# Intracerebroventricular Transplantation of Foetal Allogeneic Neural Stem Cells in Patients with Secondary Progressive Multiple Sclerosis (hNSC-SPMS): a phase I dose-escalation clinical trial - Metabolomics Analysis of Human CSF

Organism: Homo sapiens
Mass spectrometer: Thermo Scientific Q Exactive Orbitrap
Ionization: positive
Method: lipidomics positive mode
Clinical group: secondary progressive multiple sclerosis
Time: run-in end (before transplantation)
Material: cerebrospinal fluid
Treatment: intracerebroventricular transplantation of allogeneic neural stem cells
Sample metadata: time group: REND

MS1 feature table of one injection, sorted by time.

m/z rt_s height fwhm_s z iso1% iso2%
642.6035 206 5.2e4 8 - - -
475.1647 206 3.1e4 44 - - -
647.4590 207 7.3e4 7 1 51 -
1351.3753 207 5.2e4 5 1 121 91
738.5915 207 2.8e4 22 1 73 -
266.1198 207 1.7e4 18 - - -
610.1846 207 1.7e4 64 - - -
381.2978 207 1.6e4 52 - - -
300.0787 207 1.5e4 9 - - -
171.1129 207 1.3e4 13 - - -
684.6136 209 3.8e4 5 - - -
240.0756 209 1.5e4 10 - - -
176.0232 210 3.1e4 52 - - -
424.2176 210 2.4e4 74 - - -
213.0565 210 1.4e4 10 - - -
685.6362 211 2.7e4 23 - - -
438.3791 211 2.5e4 147 - - -
665.5693 211 1.8e4 10 - - -
178.0500 211 1.5e4 18 - - -
660.6143 213 1.1e5 17 1 50 -
448.9787 213 7.6e4 37 - - -
546.9559 213 6.4e4 53 - - -
464.9527 213 5.2e4 53 - - -
562.9297 213 3.0e4 43 - - -
699.6503 213 2.7e4 20 - - -
679.0141 213 1.9e4 39 - - -
255.1033 213 1.6e4 13 - - -
423.1779 213 1.5e4 14 - - -
776.9906 213 1.5e4 40 - - -
441.2250 214 1.6e5 100 1 30 -
727.6817 214 7.3e4 22 1 61 -
202.9694 214 5.6e4 56 - - -
433.0048 214 5.3e4 66 - - -
740.6762 214 2.8e4 12 - - -
559.4940 214 2.5e4 76 - - -
156.0422 214 2.4e4 25 - - -
197.0288 214 1.5e4 16 - - -
210.1017 214 1.4e4 10 - - -
489.2251 215 8.9e4 96 - - -
674.6300 215 3.4e4 16 1 55 -
239.0758 215 2.8e4 35 - - -
480.9267 215 2.4e4 30 - - -
261.1485 215 2.1e4 86 - - -
686.6379 215 2.0e4 13 - - -
657.6045 215 1.9e4 9 - - -
809.6670 215 1.8e4 10 - - -
284.1208 215 1.6e4 48 - - -
467.1255 215 1.5e4 33 - - -
792.9644 215 1.3e4 33 - - -
240.2323 215 1.3e4 8 - - -
804.7110 217 5.2e4 16 1 50 30
768.7077 217 4.7e4 7 - - -
382.9496 217 2.3e4 40 - - -
457.1366 217 1.7e4 26 - - -
475.0917 217 1.6e4 17 - - -
769.6741 218 1.2e5 18 1 64 28
300.9464 218 7.8e4 52 - - -
782.7231 218 5.3e4 7 - - -
964.7392 218 3.3e4 9 - - -
316.9205 218 2.8e4 39 - - -
796.7387 219 8.4e4 7 1 54 -
822.7546 219 3.8e4 5 - - -
452.3946 219 1.4e4 44 - - -
483.2720 221 6.9e4 113 - - -
810.7547 221 6.2e4 7 1 53 -
432.2469 221 2.1e4 79 - - -
900.8007 221 1.8e4 9 - - -
185.1286 221 1.2e4 25 - - -
284.9725 222 1.7e5 60 - - -
824.7702 222 8.9e4 7 1 51 -
902.8169 222 4.6e4 10 - - -
850.7854 222 3.8e4 7 - - -
876.8010 222 3.6e4 5 1 69 -
218.9434 222 3.3e4 37 - - -
838.7856 222 3.2e4 12 - - -
490.2285 222 3.1e4 47 - - -
366.9756 222 3.1e4 59 - - -
136.9402 222 3.1e4 27 - - -
351.0016 222 1.9e4 48 - - -
547.2251 222 1.8e4 98 - - -
551.5035 222 1.7e4 21 - - -
607.5662 222 1.3e4 7 - - -
381.1673 223 1.4e5 87 1 25 -
968.7701 223 5.2e4 8 1 73 -
852.8006 223 3.9e4 7 1 63 -
694.9877 223 2.5e4 95 - - -
490.3165 223 2.5e4 85 - - -
453.2249 223 1.9e4 73 - - -
441.1896 223 1.8e4 47 - - -
279.2320 223 1.4e4 55 - - -
575.1054 223 1.4e4 30 - - -
211.1441 223 1.3e4 30 - - -
502.3740 223 1.1e4 17 - - -
473.2898 224 2.2e4 83 - - -
394.3462 224 1.7e4 52 - - -
367.3765 224 1.4e4 51 - - -
260.9281 224 1.3e4 29 - - -
977.8540 224 1.2e4 12 - - -
880.8329 226 2.7e4 10 - - -
972.8992 227 5.8e4 16 1 76 47
660.3531 227 5.0e4 77 - - -
226.1802 227 3.7e4 96 - - -
531.2723 227 2.5e4 69 - - -
575.3201 227 2.3e4 76 - - -
908.8638 227 1.9e4 9 - - -
285.9759 227 9.7e3 17 - - -
136.7346 227 9.5e3 26 - - -
420.3186 227 8.7e3 14 - - -
485.2730 228 2.1e5 83 - - -
341.1749 228 7.0e4 85 - - -
1081.9583 228 1.7e4 13 1 85 -
171.1128 228 1.1e4 20 - - -
937.8615 230 9.7e4 18 1 86 40
720.4103 230 3.4e4 79 - - -
526.2824 230 2.3e4 73 - - -
202.1802 230 1.6e4 50 - - -
297.2901 230 1.0e4 16 - - -
212.0371 230 9.2e3 8 - - -
285.2982 231 1.2e5 86 - - -
527.3200 231 6.4e4 90 - - -
1116.9963 231 2.1e4 14 1 101 71
283.0305 231 1.3e4 30 - - -
433.3315 231 1.2e4 14 - - -
257.2668 232 1.6e5 85 - - -
374.2327 232 1.3e4 18 - - -
223.0964 232 9.9e3 14 - - -
1285.1843 235 1.3e4 17 1 109 -
1131.0116 235 1.2e4 9 1 71 -
501.0868 235 1.2e4 14 - - -
461.2899 236 1.2e5 87 - - -
661.3581 236 2.5e4 73 - - -
734.3897 236 2.3e4 69 - - -
421.2499 236 1.7e4 64 - - -
744.2605 236 9.4e3 13 - - -
372.3192 236 9.1e3 8 - - -
414.2355 236 8.9e3 14 - - -
316.3212 237 2.6e4 56 - - -
467.2433 237 2.5e4 73 - - -
430.2438 237 1.4e4 23 - - -
679.3671 237 1.4e4 27 - - -
505.1978 237 1.2e4 18 - - -
227.0833 239 2.2e4 78 - - -
484.3844 239 9.0e3 18 - - -
414.1855 240 1.4e4 31 - - -
413.1922 240 1.3e4 21 - - -
396.1751 240 1.3e4 44 - - -
498.2489 240 1.3e4 20 - - -
716.3784 240 9.9e3 9 - - -
468.2652 241 2.1e4 72 - - -
703.4057 241 1.7e4 22 - - -
398.9233 241 1.1e4 8 - - -
439.1882 241 1.1e4 22 - - -
329.1748 244 1.0e4 21 - - -
764.1782 244 9.6e3 14 - - -
205.0038 245 4.6e4 83 - - -
379.2019 245 1.2e4 34 - - -
1300.1994 245 9.1e3 14 - - -
239.2248 247 1.1e4 17 - - -
219.0741 247 9.5e3 8 - - -
538.3167 248 2.2e4 74 - - -
258.2703 248 1.9e4 43 - - -
449.1489 248 1.3e4 42 - - -
142.1227 248 1.3e4 42 - - -
475.0919 248 1.2e4 12 - - -
174.1489 248 9.7e3 10 - - -
311.3139 249 1.6e4 68 - - -
479.2842 249 1.2e4 26 - - -
728.6841 249 1.2e4 12 - - -
155.1179 249 1.0e4 17 - - -
396.2287 250 6.4e4 86 - - -
286.3016 250 1.4e4 42 - - -
344.3524 250 1.4e4 34 - - -
196.0586 250 1.0e4 8 - - -
412.1886 252 3.8e4 65 - - -
401.1960 252 1.7e4 66 - - -
590.4267 253 1.3e4 44 - - -
241.2162 253 1.1e4 21 - - -
527.1860 254 1.8e4 48 - - -
467.1246 254 1.3e4 12 - - -
454.2359 254 1.3e4 29 - - -
647.4591 254 1.3e4 21 - - -
479.3200 256 1.3e5 87 1 20 -
478.2808 256 5.2e4 85 - - -
322.3186 256 1.5e4 42 - - -
519.2360 256 1.4e4 49 - - -
594.1581 256 1.4e4 18 - - -
222.1004 256 1.3e4 39 - - -
722.5063 256 1.2e4 10 - - -
520.1856 256 1.1e4 13 - - -
420.2466 257 9.6e4 86 - - -
477.1891 257 6.2e4 64 - - -
160.0456 257 4.7e4 55 - - -
462.2937 257 4.0e4 85 - - -
394.1796 257 3.6e4 82 - - -
156.1578 257 2.5e4 90 - - -
220.1696 257 1.6e4 44 - - -
556.4422 257 1.5e4 51 - - -
552.2081 257 1.4e4 22 - - -
244.1908 257 1.3e4 64 - - -
634.4528 257 1.2e4 17 - - -
135.0805 258 1.0e5 90 - - -
431.2430 258 9.5e4 82 - - -
448.2695 258 6.6e4 85 - - -
437.1387 258 6.2e4 53 - - -
192.1099 258 5.5e4 89 - - -
248.0348 258 2.7e4 73 - - -
383.2218 258 2.2e4 85 - - -
794.4469 258 1.6e4 60 - - -
497.1540 258 1.3e4 20 - - -
163.0636 258 1.3e4 10 - - -
201.0720 260 2.2e4 83 - - -
460.1280 260 1.7e4 46 - - -
496.4210 260 1.7e4 73 - - -
372.3191 260 1.3e4 14 - - -
475.0914 260 1.2e4 12 - - -
344.1041 260 1.0e4 12 - - -
504.2081 261 2.5e4 57 - - -
391.0917 261 1.4e4 14 - - -
305.0748 261 1.3e4 18 - - -
299.1642 262 6.3e4 83 1 25 -
762.4569 262 1.6e4 64 - - -
284.1857 262 1.4e4 64 - - -
679.0145 262 1.1e4 10 - - -
210.1206 264 2.1e5 87 - - -
262.1500 264 1.5e5 48 1 14 20
198.2047 264 8.5e4 95 - - -
437.2373 264 3.0e4 69 - - -
501.2333 264 2.7e4 43 - - -
502.2356 264 2.7e4 87 - - -
449.2734 264 2.0e4 73 - - -
419.2069 264 1.9e4 69 - - -
444.1506 264 1.6e4 48 - - -
614.4836 264 1.5e4 56 - - -
203.0961 264 1.4e4 26 - - -
241.0979 264 1.3e4 16 - - -
441.1892 264 1.1e4 20 - - -
245.1861 264 1.1e4 9 - - -
130.1592 265 1.1e5 102 - - -
251.1279 265 6.1e4 85 - - -
441.1758 265 4.0e4 48 - - -
203.0932 265 3.4e4 42 - - -
243.1190 265 3.2e4 43 - - -
433.1084 265 2.9e4 43 - - -
257.1683 265 2.4e4 143 - - -
401.2323 265 2.1e4 83 - - -
493.1666 265 2.0e4 43 - - -
437.2730 266 1.8e5 87 1 18 -
378.1996 266 8.1e4 87 - - -
184.1890 266 5.6e4 87 - - -
479.1856 266 3.0e4 61 - - -
470.1349 266 2.9e4 49 - - -
468.3899 266 2.0e4 138 - - -
399.1656 266 1.7e4 53 - - -
387.1804 266 1.7e4 69 - - -
265.1434 266 1.7e4 108 - - -
346.1013 266 1.6e4 47 - - -
156.1384 266 1.4e4 59 - - -
703.4057 266 1.4e4 17 - - -
197.0540 266 1.3e4 39 - - -
776.9907 266 1.3e4 13 - - -
304.0790 266 1.3e4 21 - - -
163.0754 266 1.1e4 14 - - -
225.1962 267 4.6e4 100 - - -
417.1324 267 3.4e4 52 - - -
463.1628 267 2.3e4 47 - - -
313.1435 267 1.9e4 138 - - -
193.0066 267 1.8e4 27 - - -
768.4106 267 1.2e4 9 - - -
220.1394 267 1.1e4 9 - - -
467.2624 269 1.1e5 89 - - -
220.1031 269 6.8e4 52 - - -
290.0816 269 5.8e4 64 - - -
436.1447 269 4.6e4 56 - - -
252.1675 269 4.6e4 90 - - -
239.1008 269 2.8e4 44 - - -
238.1054 269 2.7e4 46 - - -
424.3634 269 1.5e4 63 - - -
434.1131 269 1.3e4 23 - - -
642.3427 270 6.4e4 83 - - -
493.2588 270 2.9e4 85 - - -
493.1010 270 1.5e4 64 - - -
220.1697 270 1.3e4 16 - - -
217.0750 270 1.1e4 10 - - -
170.1540 271 3.2e4 93 - - -
702.3998 271 3.1e4 87 - - -
225.2091 271 1.9e4 48 - - -
457.1991 271 1.9e4 68 - - -
382.9496 271 1.6e4 27 - - -
348.0991 271 1.3e4 22 - - -
197.0790 271 1.3e4 29 - - -
168.0373 271 1.3e4 61 - - -
497.1537 271 1.2e4 9 - - -
169.1700 273 1.9e5 93 - - -
418.2225 273 1.3e5 87 1 25 -
290.2690 273 3.3e4 119 - - -
278.1277 273 2.8e4 39 - - -
472.1317 273 2.0e4 43 - - -
379.1306 273 1.9e4 68 - - -
342.1782 273 1.8e4 66 - - -
430.2438 273 1.5e4 22 - - -
288.2533 273 1.5e4 63 - - -
752.4000 273 1.3e4 10 - - -
716.3802 273 1.3e4 5 - - -
520.1854 273 1.3e4 22 - - -
594.1581 273 1.2e4 18 - - -
173.0962 274 3.8e4 93 - - -
184.1697 274 3.0e4 89 - - -
413.2323 274 2.9e4 86 - - -
161.0961 274 2.5e4 95 - - -
397.1420 274 2.5e4 77 - - -
204.1165 274 2.4e4 33 - - -
419.1283 274 1.6e4 51 - - -
351.0015 274 1.4e4 18 - - -
764.1783 274 1.4e4 10 - - -
219.0739 274 1.3e4 16 - - -
241.2163 274 1.2e4 20 - - -
144.1020 274 1.1e4 7 - - -
462.1611 275 5.9e4 44 - - -
274.2741 275 5.6e4 109 - - -
721.4137 275 1.8e4 70 - - -
768.4111 275 1.7e4 9 - - -
526.3167 277 1.7e5 87 - - -
525.1890 277 3.5e4 57 1 47 -
450.2490 277 2.1e4 74 - - -
198.1854 277 1.8e4 10 - - -
512.4161 277 1.7e4 86 - - -
479.2845 277 1.6e4 27 - - -
679.0143 277 1.4e4 20 - - -
241.1734 277 1.3e4 23 - - -
283.0306 277 1.2e4 9 - - -
209.2013 279 3.9e4 157 - - -
486.2759 279 3.8e4 81 - - -
228.0197 279 3.3e4 83 - - -
204.0198 279 2.6e4 81 - - -
240.1026 279 1.5e4 47 - - -
186.1489 279 1.2e4 55 - - -
419.2621 280 1.3e5 98 1 16 -
436.2336 280 1.2e5 85 - - -
574.3166 280 5.1e4 82 - - -
643.3465 280 2.7e4 89 - - -
205.0671 280 2.1e4 47 - - -
302.3054 280 1.9e4 81 - - -
248.0505 280 1.7e4 56 - - -
212.0371 280 1.7e4 44 - - -
452.3947 280 1.4e4 23 - - -
247.0507 282 1.6e5 72 - - -
435.1422 282 1.3e5 57 - - -
141.1387 282 8.3e4 93 - - -
360.2078 282 4.4e4 95 - - -
170.1733 282 2.4e4 86 - - -
570.4581 282 2.1e4 108 - - -
415.1526 282 2.1e4 70 - - -
271.0507 283 3.4e4 70 - - -
451.1197 284 6.2e4 39 - - -
478.1386 284 3.6e4 40 - - -
678.3638 284 3.3e4 87 - - -
430.2590 284 2.8e4 89 - - -
213.0565 284 2.4e4 35 - - -
517.2111 284 1.8e4 31 - - -
170.1652 284 1.7e4 81 - - -
434.1135 284 1.5e4 8 - - -
218.0701 286 1.5e5 34 - - -
459.1867 286 1.1e5 42 1 36 -
146.1540 286 7.7e4 44 - - -
475.1647 286 6.9e4 8 - - -
345.0996 286 6.4e4 36 - - -
249.2538 286 6.0e4 7 - - -
321.0802 286 4.9e4 5 - - -
236.0726 286 4.8e4 34 - - -
235.2382 286 4.7e4 7 - - -
239.1260 286 4.6e4 35 - - -
199.0392 286 4.3e4 18 - - -
199.0757 286 4.0e4 7 - - -
201.1086 286 4.0e4 5 - - -
241.1229 286 3.8e4 7 - - -
255.1034 286 3.7e4 29 - - -
247.1140 286 3.6e4 33 - - -
256.1843 286 3.6e4 34 - - -
230.2480 286 3.2e4 117 - - -
457.1531 286 2.9e4 31 - - -
303.0523 286 2.7e4 43 - - -
266.1449 286 2.6e4 34 - - -
282.1226 286 2.4e4 21 - - -
240.0757 286 2.4e4 27 - - -
222.0925 286 1.9e4 38 - - -
224.0979 286 1.7e4 38 - - -
161.0661 287 2.2e5 5 - - -
181.0286 287 2.1e5 5 - - -
140.0020 287 1.9e5 5 - - -
175.0644 287 1.7e5 7 - - -
165.0511 287 1.7e5 7 - - -
159.0329 287 1.7e5 5 - - -
319.0555 287 1.6e5 7 - - -
301.0449 287 1.5e5 4 - - -
303.0779 287 1.5e5 5 1 27 25
185.0826 287 1.5e5 5 - - -
218.1067 287 1.3e5 7 - - -
158.0120 287 1.3e5 8 - - -
235.1219 287 1.3e5 7 - - -
237.1376 287 1.2e5 7 - - -
